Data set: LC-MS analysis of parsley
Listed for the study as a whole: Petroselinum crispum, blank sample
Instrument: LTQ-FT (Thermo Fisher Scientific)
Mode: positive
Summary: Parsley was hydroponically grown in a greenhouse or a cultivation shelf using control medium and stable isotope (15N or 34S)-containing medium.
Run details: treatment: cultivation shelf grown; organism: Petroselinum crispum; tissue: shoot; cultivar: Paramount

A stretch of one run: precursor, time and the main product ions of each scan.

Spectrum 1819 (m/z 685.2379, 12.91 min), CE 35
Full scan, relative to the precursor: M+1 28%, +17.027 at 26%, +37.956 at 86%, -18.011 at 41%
395.3245 | 100

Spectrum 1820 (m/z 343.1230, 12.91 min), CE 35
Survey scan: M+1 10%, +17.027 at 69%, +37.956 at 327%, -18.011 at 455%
229.1922 | 10; 259.2944 | 4; 289.0766 | 3; 290.0107 | 5; 307.6851 | 4; 324.8593 | 100; 326.0233 | 33

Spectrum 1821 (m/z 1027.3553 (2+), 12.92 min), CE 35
390.9082 | 46; 565.6567 | 57; 726.7311 | 51; 832.9469 | 98; 871.5646 | 33; 1029.2314 | 100

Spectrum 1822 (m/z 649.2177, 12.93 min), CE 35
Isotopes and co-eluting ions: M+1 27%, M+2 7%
383.4711 | 76; 396.7714 | 37; 486.2471 | 100; 542.7464 | 75; 544.2537 | 49; 593.4684 | 29; 622.0873 | 23

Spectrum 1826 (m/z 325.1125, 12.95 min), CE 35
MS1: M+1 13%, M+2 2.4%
96.9765 | 4; 127.0015 | 13; 144.9796 | 19; 162.9276 | 30; 223.1385 | 4; 247.0392 | 5; 252.9956 | 11; 258.9283 | 16; 268.1438 | 9; 269.2589 | 4; 271.0487 | 35; 288.2469 | 24; 289.0070 | 100; 307.0297 | 10

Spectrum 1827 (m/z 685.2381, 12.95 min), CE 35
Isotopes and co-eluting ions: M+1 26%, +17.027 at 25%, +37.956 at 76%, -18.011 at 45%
288.1910 | 86; 363.2068 | 70; 393.3717 | 33; 529.7464 | 57; 563.1528 | 100; 640.3448 | 40

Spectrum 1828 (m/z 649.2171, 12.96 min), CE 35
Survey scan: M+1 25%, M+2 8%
221.2424 | 56; 327.3425 | 35; 373.3699 | 45; 435.1326 | 42; 485.2598 | 12; 486.6790 | 18; 517.2076 | 83; 522.0814 | 38; 590.0467 | 100; 605.7642 | 15

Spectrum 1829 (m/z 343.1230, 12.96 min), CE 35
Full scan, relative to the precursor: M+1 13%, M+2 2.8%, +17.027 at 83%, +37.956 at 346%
163.1001 | 7; 179.8617 | 32; 203.8864 | 10; 240.2273 | 15; 282.2463 | 24; 289.1088 | 26; 306.8402 | 12; 325.2004 | 100; 326.1823 | 11

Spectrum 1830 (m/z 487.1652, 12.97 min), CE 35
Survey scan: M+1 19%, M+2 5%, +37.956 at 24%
144.8991 | 4; 253.1149 | 6; 259.2458 | 9; 270.7986 | 4; 288.8965 | 59; 324.9269 | 100; 375.4417 | 3; 407.2457 | 4; 431.4002 | 8

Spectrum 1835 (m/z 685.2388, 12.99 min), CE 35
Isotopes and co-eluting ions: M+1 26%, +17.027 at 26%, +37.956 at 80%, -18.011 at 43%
239.3018 | 38; 273.3023 | 100; 598.5035 | 25; 599.9105 | 54; 625.3772 | 30

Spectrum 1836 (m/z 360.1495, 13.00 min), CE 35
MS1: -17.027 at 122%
126.9606 | 4; 144.9805 | 5; 162.9501 | 6; 180.0198 | 8; 198.0877 | 6; 258.8221 | 5; 289.1018 | 18; 306.7585 | 14; 324.2311 | 27; 324.9102 | 100; 342.1541 | 16; 342.8589 | 70

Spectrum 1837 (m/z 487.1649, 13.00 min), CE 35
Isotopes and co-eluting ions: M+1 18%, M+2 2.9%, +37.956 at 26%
145.0732 | 7; 223.1051 | 4; 247.0590 | 7; 270.9501 | 9; 288.8452 | 44; 324.9985 | 100; 431.4353 | 6

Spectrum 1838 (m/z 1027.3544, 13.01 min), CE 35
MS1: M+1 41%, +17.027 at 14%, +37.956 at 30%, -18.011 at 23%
772.9675 | 32; 773.5699 | 10; 833.5735 | 58; 895.1705 | 45; 968.7410 | 100

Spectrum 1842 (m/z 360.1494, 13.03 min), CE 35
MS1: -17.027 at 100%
126.9801 | 5; 162.8478 | 6; 180.0845 | 7; 198.0973 | 6; 258.7722 | 5; 288.9196 | 15; 306.8980 | 12; 324.2222 | 16; 324.9617 | 100; 342.1449 | 13; 342.9383 | 62

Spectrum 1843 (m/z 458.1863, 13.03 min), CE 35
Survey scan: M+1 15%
133.9354 | 100; 162.9082 | 35; 259.8953 | 20; 278.5140 | 28

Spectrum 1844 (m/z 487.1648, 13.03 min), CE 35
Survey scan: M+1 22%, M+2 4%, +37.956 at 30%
207.0641 | 3; 258.8641 | 6; 271.1163 | 8; 289.1456 | 16; 294.3255 | 4; 325.1231 | 100; 375.0706 | 3; 431.1661 | 4; 468.3763 | 5

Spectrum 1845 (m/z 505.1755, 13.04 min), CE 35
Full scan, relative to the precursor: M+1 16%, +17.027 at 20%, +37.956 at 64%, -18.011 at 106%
161.1910 | 100; 245.2610 | 43; 283.1952 | 17; 406.9440 | 40

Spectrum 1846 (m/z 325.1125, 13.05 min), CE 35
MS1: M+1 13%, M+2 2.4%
268.1703 | 25; 269.2153 | 100; 270.2344 | 8; 271.8932 | 4; 289.7903 | 16

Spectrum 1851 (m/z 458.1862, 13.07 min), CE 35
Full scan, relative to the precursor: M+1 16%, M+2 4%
134.0594 | 100; 240.7869 | 20; 289.0173 | 34; 296.1349 | 89; 325.8562 | 15; 367.8789 | 39; 440.2678 | 58

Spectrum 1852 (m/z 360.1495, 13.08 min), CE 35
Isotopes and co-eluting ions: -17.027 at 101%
126.9847 | 4; 144.9123 | 4; 162.8854 | 4; 179.9977 | 6; 197.9522 | 6; 258.7943 | 3; 288.8191 | 14; 306.9124 | 13; 324.0494 | 11; 324.9361 | 100; 342.1135 | 12; 342.9474 | 64

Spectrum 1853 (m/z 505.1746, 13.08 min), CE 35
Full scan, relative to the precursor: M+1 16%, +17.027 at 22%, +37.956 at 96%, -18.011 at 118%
237.2782 | 10; 254.2756 | 43; 282.2294 | 29; 326.0444 | 16; 335.3420 | 100; 348.1697 | 14; 384.3322 | 18; 468.6571 | 9; 483.8525 | 21; 486.7352 | 76

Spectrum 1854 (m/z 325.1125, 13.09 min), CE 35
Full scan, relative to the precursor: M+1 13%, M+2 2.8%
126.9962 | 3; 127.9550 | 6; 145.0401 | 7; 146.0350 | 9; 162.9466 | 15; 164.0427 | 9; 248.1005 | 4; 254.1987 | 7; 260.1049 | 5; 268.1746 | 11; 269.1658 | 56; 270.2014 | 18; 272.0563 | 33; 289.8930 | 100; 307.9396 | 9

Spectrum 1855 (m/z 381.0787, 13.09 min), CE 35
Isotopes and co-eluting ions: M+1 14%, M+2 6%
201.0011 | 100; 201.9581 | 5; 219.0039 | 94; 219.9928 | 6

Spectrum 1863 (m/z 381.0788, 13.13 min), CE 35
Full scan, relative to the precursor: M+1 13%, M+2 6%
201.0480 | 100; 219.0135 | 73

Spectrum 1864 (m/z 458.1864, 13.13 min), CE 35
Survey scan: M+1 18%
133.8282 | 100; 161.1931 | 12; 277.8569 | 97; 289.9003 | 22; 295.3229 | 53; 296.1604 | 8; 307.0249 | 59; 323.8660 | 20; 325.7446 | 35; 350.0588 | 51; 367.1256 | 90; 367.8509 | 8; 403.3867 | 11; 414.2243 | 10; 428.2849 | 6; 439.8163 | 56; 440.4405 | 33

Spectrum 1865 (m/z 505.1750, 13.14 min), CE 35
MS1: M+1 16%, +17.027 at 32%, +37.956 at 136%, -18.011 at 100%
240.6220 | 26; 268.3228 | 79; 269.2226 | 38; 291.1114 | 100; 349.4580 | 38

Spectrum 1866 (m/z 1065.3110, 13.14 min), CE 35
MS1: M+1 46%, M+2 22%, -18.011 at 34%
596.1823 | 85; 601.0915 | 95; 902.6870 | 100; 1036.6041 | 39

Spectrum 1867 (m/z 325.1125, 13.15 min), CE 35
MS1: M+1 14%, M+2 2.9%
109.0329 | 3; 127.0168 | 10; 127.9279 | 4; 144.8757 | 5; 162.9789 | 16; 164.0086 | 9; 214.1309 | 4; 254.0395 | 3; 259.1135 | 9; 260.0073 | 4; 268.1710 | 18; 269.1901 | 99; 270.2457 | 43; 288.9886 | 15; 290.0040 | 100; 308.2261 | 15

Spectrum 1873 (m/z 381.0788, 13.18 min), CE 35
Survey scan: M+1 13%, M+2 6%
200.9548 | 100; 218.9245 | 82

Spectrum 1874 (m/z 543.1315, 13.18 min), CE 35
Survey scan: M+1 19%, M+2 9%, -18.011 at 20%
363.0974 | 26; 381.1716 | 100

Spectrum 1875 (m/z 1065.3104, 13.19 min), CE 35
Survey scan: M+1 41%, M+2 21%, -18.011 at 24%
992.7689 | 100

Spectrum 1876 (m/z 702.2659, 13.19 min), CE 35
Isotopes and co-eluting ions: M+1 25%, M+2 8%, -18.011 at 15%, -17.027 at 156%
348.2032 | 38; 432.3193 | 100; 449.1575 | 100; 450.4592 | 55

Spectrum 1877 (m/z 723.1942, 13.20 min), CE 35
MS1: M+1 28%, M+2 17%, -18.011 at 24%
680.7919 | 100

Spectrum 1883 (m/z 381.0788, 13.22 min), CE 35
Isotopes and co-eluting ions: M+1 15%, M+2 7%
201.0341 | 98; 219.0156 | 100

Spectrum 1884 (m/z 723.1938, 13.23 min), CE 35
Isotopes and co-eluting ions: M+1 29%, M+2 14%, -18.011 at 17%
704.6122 | 100

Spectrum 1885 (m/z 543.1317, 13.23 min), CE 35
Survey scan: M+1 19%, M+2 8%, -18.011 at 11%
363.1472 | 27; 381.2166 | 100

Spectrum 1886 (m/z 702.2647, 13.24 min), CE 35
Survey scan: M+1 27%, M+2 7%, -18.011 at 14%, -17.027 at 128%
280.1565 | 47; 349.3594 | 100; 407.4278 | 21

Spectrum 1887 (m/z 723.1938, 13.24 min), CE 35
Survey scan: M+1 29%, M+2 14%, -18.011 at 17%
243.3376 | 100; 535.3752 | 86; 550.2247 | 29; 671.6077 | 43

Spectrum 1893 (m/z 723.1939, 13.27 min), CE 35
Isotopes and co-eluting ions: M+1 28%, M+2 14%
455.4102 | 100; 543.3652 | 52

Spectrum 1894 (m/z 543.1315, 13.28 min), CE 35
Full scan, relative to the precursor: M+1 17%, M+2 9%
363.1973 | 28; 381.0539 | 100

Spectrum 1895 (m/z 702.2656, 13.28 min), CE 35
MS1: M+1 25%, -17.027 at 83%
506.5908 | 100; 570.5469 | 94; 629.4250 | 42

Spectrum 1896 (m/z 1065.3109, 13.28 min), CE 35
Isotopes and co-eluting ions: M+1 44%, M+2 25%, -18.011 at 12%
920.4916 | 48; 934.1603 | 35; 1047.4047 | 100

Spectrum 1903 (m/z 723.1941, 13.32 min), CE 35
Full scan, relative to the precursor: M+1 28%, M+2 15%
441.0608 | 32; 543.5136 | 100

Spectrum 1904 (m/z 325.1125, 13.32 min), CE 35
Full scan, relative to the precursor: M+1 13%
127.0070 | 11; 144.8662 | 16; 162.9527 | 32; 212.1534 | 3; 222.8832 | 3; 247.0942 | 5; 253.0798 | 9; 258.8646 | 17; 268.1614 | 96; 269.1680 | 21; 271.0466 | 35; 288.1397 | 14; 288.9112 | 100; 307.0821 | 9

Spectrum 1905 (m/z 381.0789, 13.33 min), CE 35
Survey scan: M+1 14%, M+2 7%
200.9270 | 100; 201.9808 | 4; 219.0182 | 75; 219.9980 | 6

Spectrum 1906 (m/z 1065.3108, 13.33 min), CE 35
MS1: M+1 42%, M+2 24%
698.4786 | 7; 716.3949 | 14; 844.5101 | 8; 845.9581 | 9; 889.4598 | 6; 901.4824 | 37; 904.3690 | 34; 919.2664 | 60; 920.4528 | 100; 922.6589 | 5

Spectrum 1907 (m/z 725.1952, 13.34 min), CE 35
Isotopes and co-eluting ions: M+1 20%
379.9248 | 41; 448.3679 | 29; 513.9316 | 19; 515.2687 | 15; 531.8520 | 100; 532.9066 | 33; 550.0605 | 23; 550.9755 | 34

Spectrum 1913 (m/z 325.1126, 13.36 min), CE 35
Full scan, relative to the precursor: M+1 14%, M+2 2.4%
126.9300 | 7; 144.9706 | 10; 162.9148 | 19; 212.0712 | 3; 253.0528 | 6; 258.9809 | 6; 268.1512 | 100; 269.2676 | 17; 271.0363 | 18; 288.0236 | 5; 288.8206 | 53; 307.0712 | 6

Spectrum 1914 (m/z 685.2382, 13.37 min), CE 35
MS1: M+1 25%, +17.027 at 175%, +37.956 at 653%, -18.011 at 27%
347.2621 | 20; 360.0211 | 35; 522.9207 | 14; 639.7481 | 100; 641.4418 | 26; 667.3781 | 15

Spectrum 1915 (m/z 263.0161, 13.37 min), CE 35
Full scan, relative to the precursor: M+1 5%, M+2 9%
84.0051 | 17; 123.0782 | 8; 128.0598 | 4; 128.9973 | 15; 130.0689 | 30; 147.0217 | 86; 159.1441 | 3; 164.9534 | 6; 184.9995 | 7; 199.0693 | 12; 200.0938 | 4; 203.0521 | 3; 206.2017 | 8; 207.1917 | 3; 209.1897 | 11; 217.1789 | 17; 227.1639 | 61; 228.1854 | 28; 245.0833 | 100; 246.1597 | 5

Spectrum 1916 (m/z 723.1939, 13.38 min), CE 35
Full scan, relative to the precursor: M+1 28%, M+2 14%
299.2231 | 13; 394.7230 | 11; 524.9677 | 27; 532.2308 | 100; 533.1148 | 70; 539.9825 | 9; 550.9279 | 97; 553.4310 | 42; 563.0543 | 24; 635.6671 | 45; 706.8102 | 25

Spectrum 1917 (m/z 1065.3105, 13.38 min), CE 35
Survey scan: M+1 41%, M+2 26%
686.1246 | 12; 698.1606 | 9; 844.5551 | 8; 845.5020 | 4; 901.3759 | 41; 902.5092 | 6; 903.5845 | 5; 919.5190 | 100; 920.3895 | 42; 931.4032 | 9; 933.4230 | 4; 934.8104 | 5; 976.6471 | 7; 983.7428 | 7; 1008.0404 | 15

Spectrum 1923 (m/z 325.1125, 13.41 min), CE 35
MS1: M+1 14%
126.9384 | 4; 144.9903 | 7; 162.9149 | 13; 212.1206 | 3; 253.0377 | 4; 258.9964 | 3; 268.1855 | 100; 269.1950 | 17; 270.9634 | 12; 288.1752 | 6; 288.9124 | 32; 306.9663 | 4

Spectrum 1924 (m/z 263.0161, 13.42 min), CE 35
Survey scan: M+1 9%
83.9259 | 4; 130.1656 | 13; 147.0076 | 65; 147.9266 | 11; 164.9812 | 11; 192.8685 | 4; 199.0300 | 6; 209.1026 | 23; 216.9799 | 4; 226.2423 | 6; 227.0619 | 25; 228.2318 | 15; 230.2874 | 4; 245.0233 | 100

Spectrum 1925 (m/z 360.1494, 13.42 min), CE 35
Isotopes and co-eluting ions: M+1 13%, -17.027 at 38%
127.0330 | 5; 162.9448 | 6; 180.1662 | 8; 198.1010 | 6; 276.8318 | 7; 288.3299 | 5; 289.0138 | 16; 306.9151 | 14; 324.2108 | 17; 324.8504 | 100; 341.2579 | 7; 342.1125 | 11; 342.9330 | 77

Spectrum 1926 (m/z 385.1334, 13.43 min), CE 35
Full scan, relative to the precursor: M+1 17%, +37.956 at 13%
128.9965 | 5; 146.9744 | 9; 156.9418 | 7; 192.9377 | 100; 203.9987 | 4; 287.9833 | 4; 288.9727 | 5; 325.0806 | 4; 366.1290 | 4; 367.1137 | 5

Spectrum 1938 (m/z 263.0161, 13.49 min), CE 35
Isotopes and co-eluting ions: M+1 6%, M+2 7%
128.9850 | 8; 129.9709 | 26; 157.1065 | 3; 161.0316 | 9; 199.1126 | 8; 206.0392 | 9; 209.0609 | 12; 216.8815 | 29; 227.0368 | 20; 245.0974 | 100; 247.9778 | 10

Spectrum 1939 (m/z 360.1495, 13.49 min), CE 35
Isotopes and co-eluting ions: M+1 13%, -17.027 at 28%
126.9184 | 5; 145.0331 | 4; 162.8568 | 4; 179.9235 | 6; 198.0888 | 7; 258.7803 | 7; 276.8100 | 5; 288.8372 | 17; 306.8535 | 10; 324.2325 | 29; 324.9064 | 100; 342.3181 | 25; 342.9897 | 58

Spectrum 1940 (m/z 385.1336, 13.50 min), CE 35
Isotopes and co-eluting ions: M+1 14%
129.0145 | 5; 146.9480 | 8; 157.0419 | 8; 192.9916 | 100; 204.1005 | 5; 288.3156 | 3; 289.1799 | 3; 325.0506 | 6; 367.1408 | 5

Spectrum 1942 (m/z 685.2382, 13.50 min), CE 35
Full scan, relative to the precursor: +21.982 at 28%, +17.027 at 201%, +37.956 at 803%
336.3408 | 30; 627.6369 | 100; 641.0339 | 13; 667.1778 | 86

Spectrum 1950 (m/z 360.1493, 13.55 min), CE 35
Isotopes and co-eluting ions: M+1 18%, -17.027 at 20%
127.0233 | 4; 144.9774 | 3; 162.9958 | 7; 180.0147 | 7; 198.0382 | 5; 258.9176 | 5; 276.2249 | 3; 276.9097 | 4; 288.2820 | 4; 289.0764 | 17; 306.9079 | 14; 324.0309 | 17; 324.8658 | 100; 341.2351 | 4; 342.3472 | 34; 343.0476 | 54

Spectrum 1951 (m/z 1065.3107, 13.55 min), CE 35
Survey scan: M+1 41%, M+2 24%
698.2952 | 5; 758.3271 | 4; 901.4408 | 12; 919.3691 | 100; 920.9086 | 4

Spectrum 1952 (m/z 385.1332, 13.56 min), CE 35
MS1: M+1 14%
129.0568 | 6; 146.8755 | 9; 156.9955 | 8; 193.0439 | 100; 289.3375 | 4; 295.0792 | 8; 324.9863 | 14; 349.0813 | 4; 367.2597 | 20
